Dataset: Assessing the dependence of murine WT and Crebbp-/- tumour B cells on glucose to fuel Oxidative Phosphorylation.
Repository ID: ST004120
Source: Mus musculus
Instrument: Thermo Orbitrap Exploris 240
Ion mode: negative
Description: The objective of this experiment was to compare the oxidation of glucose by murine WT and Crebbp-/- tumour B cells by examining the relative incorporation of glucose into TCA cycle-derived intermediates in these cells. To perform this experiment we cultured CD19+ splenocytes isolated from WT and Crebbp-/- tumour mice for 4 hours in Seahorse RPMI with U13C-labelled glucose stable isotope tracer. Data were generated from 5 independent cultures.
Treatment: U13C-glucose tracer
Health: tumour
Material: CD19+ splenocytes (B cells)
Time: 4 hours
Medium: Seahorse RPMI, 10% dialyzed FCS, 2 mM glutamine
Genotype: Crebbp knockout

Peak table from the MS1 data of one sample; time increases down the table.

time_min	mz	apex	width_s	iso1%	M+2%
2.47	91.022	5.9e5	245	8	-
2.47	115.030	4.7e5	26	6	-
2.47	196.025	2.0e5	22	-	-
2.47	199.134	1.5e5	24	-	-
2.47	199.007	5.0e4	12	-	-
2.47	211.010	4.5e4	15	-	-
2.47	211.134	4.0e4	9	-	-
2.47	137.967	3.9e4	6	-	-
2.48	155.108	6.8e4	29	-	-
2.48	105.046	6.1e4	27	-	-
2.48	197.958	4.3e4	32	-	-
2.48	269.016	3.9e4	18	-	-
2.48	197.118	3.8e4	17	-	-
2.48	700.529	3.8e4	16	-	-
2.50	141.092	1.8e5	23	-	-
2.50	307.166	1.4e5	21	-	-
2.50	270.252	1.1e5	20	-	-
2.50	153.992	7.6e4	21	-	-
2.50	137.024	7.5e4	10	-	-
2.50	166.994	7.4e4	129	-	-
2.50	82.043	5.6e4	9	-	-
2.50	309.280	4.7e4	18	-	-
2.50	116.034	4.2e4	22	-	-
2.50	225.044	3.9e4	16	-	-
2.51	165.021	1.7e5	43	-	-
2.51	293.176	1.4e5	30	-	-
2.51	261.113	8.3e4	19	-	-
2.51	190.016	7.6e4	27	-	-
2.51	116.007	3.8e4	18	-	-
2.53	140.025	4.1e5	234	-	-
2.53	328.155	2.3e5	21	23	-
2.53	198.954	1.5e5	27	-	-
2.53	194.119	1.4e5	9	-	-
2.53	79.957	1.2e5	34	-	-
2.53	235.121	1.2e5	26	-	-
2.53	418.187	9.2e4	16	-	-
2.53	788.545	6.8e4	42	65	-
2.53	339.254	5.1e4	27	-	-
2.53	849.605	5.0e4	14	-	-
2.53	313.079	4.9e4	55	-	-
